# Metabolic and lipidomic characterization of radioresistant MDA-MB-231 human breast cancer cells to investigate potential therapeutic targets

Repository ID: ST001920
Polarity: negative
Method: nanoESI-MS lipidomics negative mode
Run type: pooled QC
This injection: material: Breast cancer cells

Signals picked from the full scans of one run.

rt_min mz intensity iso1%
0.89 600.0 4.2e3 -
0.89 1089.7 3.8e3 62
0.89 783.5 3.7e3 -
0.89 833.6 3.7e3 -
0.89 534.1 3.5e3 -
0.89 642.0 3.1e3 -
0.90 590.4 4.3e3 -
0.90 886.9 4.2e3 -
0.90 1067.1 4.0e3 -
0.90 605.8 3.4e3 -
0.90 862.6 3.3e3 -
0.90 570.5 3.0e3 -
0.90 569.2 3.0e3 -
0.90 888.6 4.9e3 -
0.90 1067.1 4.0e3 -
0.90 1040.3 2.9e3 -
0.90 807.3 6.6e3 -
0.90 606.9 6.1e3 -
0.90 749.6 3.7e3 -
0.90 883.6 3.3e3 -
0.90 548.9 3.0e3 -
0.90 615.5 4.7e3 -
0.90 750.6 4.6e3 -
0.90 1063.9 3.2e3 -
0.90 911.6 3.1e3 -
0.91 608.5 7.1e3 -
0.91 761.5 7.0e3 -
0.91 588.4 3.9e3 -
0.91 836.5 3.9e3 -
0.91 1038.4 3.2e3 93
0.91 889.6 3.1e3 -
0.91 1041.7 3.1e3 -
0.91 639.0 3.0e3 -
0.91 533.2 4.7e3 -
0.91 886.2 3.5e3 -
0.91 834.8 3.0e3 -
0.91 862.6 2.9e3 -
0.91 557.2 4.6e3 -
0.91 579.2 4.0e3 -
0.91 577.1 3.5e3 -
0.91 777.5 3.2e3 79
0.91 559.7 5.3e3 -
0.91 808.7 4.8e3 -
0.91 579.0 4.2e3 -
0.91 640.1 3.7e3 -
0.91 831.6 3.7e3 -
0.91 746.6 3.4e3 -
0.91 748.6 7.0e3 -
0.91 566.6 5.9e3 -
0.91 576.1 4.7e3 -
0.91 1040.7 4.1e3 -
0.91 615.2 3.6e3 -
0.91 820.5 3.5e3 69
0.91 746.5 3.2e3 -
0.91 721.4 2.9e3 -
0.92 718.6 5.8e3 -
0.92 550.1 4.9e3 -
0.92 640.1 3.6e3 -
0.92 580.5 3.4e3 -
0.92 773.6 3.2e3 -
0.92 1068.4 3.2e3 -
0.92 549.7 3.1e3 -
0.92 597.6 3.1e3 -
0.92 606.0 3.1e3 -
0.92 575.1 2.8e3 -
0.92 789.4 6.5e3 -
0.92 818.4 6.1e3 63
0.92 766.5 3.6e3 -
0.92 812.3 3.5e3 -
0.92 716.6 3.0e3 -
0.92 811.5 2.9e3 -
0.92 618.9 2.8e3 -
0.92 582.5 7.0e3 -
0.92 887.8 5.2e3 -
0.92 557.1 4.8e3 -
0.92 838.5 3.5e3 -
0.92 1042.7 3.4e3 -
0.92 600.8 3.2e3 55
0.92 508.0 3.1e3 -
0.92 807.9 7.2e3 -
0.92 861.6 4.9e3 73
0.92 719.5 4.6e3 -
0.92 511.4 4.1e3 -
0.92 1038.7 4.1e3 -
0.92 632.9 3.7e3 -
0.92 791.4 3.5e3 -
0.92 1041.3 2.9e3 -
0.92 887.6 7.5e3 -
0.92 612.2 6.2e3 -
0.92 568.3 5.5e3 -
0.92 630.9 3.7e3 -
0.92 774.5 3.6e3 -
0.92 844.5 3.5e3 -
0.92 588.7 3.3e3 -
0.92 1013.6 3.2e3 -
0.92 628.1 2.8e3 66
0.93 834.5 4.7e3 62
0.93 538.4 4.5e3 -
0.93 552.5 3.7e3 -
0.93 579.7 3.7e3 -
